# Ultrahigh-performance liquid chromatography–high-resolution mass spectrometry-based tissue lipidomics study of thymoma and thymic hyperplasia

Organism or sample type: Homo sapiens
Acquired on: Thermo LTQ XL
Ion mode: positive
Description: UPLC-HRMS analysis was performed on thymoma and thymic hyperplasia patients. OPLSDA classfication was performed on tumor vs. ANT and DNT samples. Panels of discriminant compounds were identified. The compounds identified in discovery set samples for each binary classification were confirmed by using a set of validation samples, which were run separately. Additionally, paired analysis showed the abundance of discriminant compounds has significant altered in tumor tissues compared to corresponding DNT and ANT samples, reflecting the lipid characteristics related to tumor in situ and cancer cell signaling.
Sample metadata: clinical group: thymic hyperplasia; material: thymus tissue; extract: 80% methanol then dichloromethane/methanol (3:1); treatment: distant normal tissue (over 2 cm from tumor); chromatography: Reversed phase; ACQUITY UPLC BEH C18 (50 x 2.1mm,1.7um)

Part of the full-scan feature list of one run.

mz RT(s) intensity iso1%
633.237 32 1.1e4 -
533.207 32 1.1e4 69
188.129 32 7.6e3 -
416.284 32 6.4e3 -
497.203 32 6.0e3 -
148.657 32 4.9e3 -
481.260 32 4.8e3 -
541.212 33 4.0e4 34
409.162 33 3.2e4 -
650.462 33 2.9e4 -
251.186 33 2.8e4 -
166.087 33 2.7e4 -
198.279 33 2.5e4 -
334.295 33 2.4e4 -
244.192 33 2.4e4 -
393.213 33 1.9e4 -
446.253 33 1.3e4 -
200.165 33 1.3e4 -
497.234 33 8.9e3 -
227.128 33 8.9e3 -
326.254 33 6.9e3 -
505.410 34 4.6e4 -
474.284 34 2.9e4 22
358.236 34 2.3e4 -
273.255 34 1.9e4 -
429.390 34 1.8e4 -
518.310 34 1.8e4 -
435.332 34 1.7e4 -
460.300 34 1.6e4 -
528.217 34 1.5e4 -
284.238 34 1.4e4 -
773.492 34 1.3e4 -
393.231 34 1.1e4 -
479.358 34 1.0e4 -
260.259 34 9.0e3 -
555.226 34 8.5e3 -
839.338 35 3.7e4 55
632.254 35 3.5e4 54
432.282 35 3.2e4 -
432.268 35 3.1e4 -
432.202 35 2.7e4 -
868.388 35 2.6e4 -
1171.824 35 2.1e4 -
789.466 35 1.7e4 -
824.599 35 1.6e4 -
460.305 35 1.5e4 -
338.334 35 1.5e4 -
227.165 35 1.4e4 -
405.217 35 1.3e4 -
432.191 35 1.2e4 -
338.325 35 8.7e3 -
198.358 35 8.2e3 -
198.275 36 4.4e4 -
274.298 36 4.1e4 -
275.287 36 4.0e4 -
275.270 36 3.9e4 -
460.258 36 3.8e4 30
1143.789 36 3.7e4 67
200.148 36 3.5e4 -
847.459 36 3.2e4 -
818.409 36 3.2e4 36
432.208 36 3.0e4 -
660.445 36 2.8e4 54
800.583 36 1.9e4 -
108.061 36 1.8e4 -
432.196 36 1.7e4 -
966.115 36 1.6e4 -
432.186 36 1.3e4 -
751.508 36 1.3e4 57
461.257 36 1.1e4 -
135.078 36 9.6e3 -
407.302 36 9.4e3 -
105.331 36 7.8e3 -
116.053 37 4.1e4 -
478.320 37 3.3e4 37
266.285 37 3.0e4 -
732.515 37 2.5e4 -
693.562 37 2.1e4 -
450.378 37 1.4e4 -
724.280 37 1.2e4 -
463.363 37 1.2e4 -
198.193 37 9.6e3 -
185.117 37 9.0e3 -
644.450 38 4.2e4 44
376.251 38 2.6e4 -
797.586 38 2.5e4 -
377.265 38 1.9e4 -
807.516 38 1.8e4 -
851.395 38 1.7e4 86
641.534 38 1.5e4 -
135.080 38 1.3e4 -
377.255 38 1.2e4 -
751.520 38 1.2e4 -
488.262 38 1.1e4 -
851.410 38 1.0e4 -
115.069 38 1.0e4 -
241.529 38 1.0e4 -
174.128 38 8.5e3 -
338.319 38 7.2e3 -
393.305 39 4.6e4 -
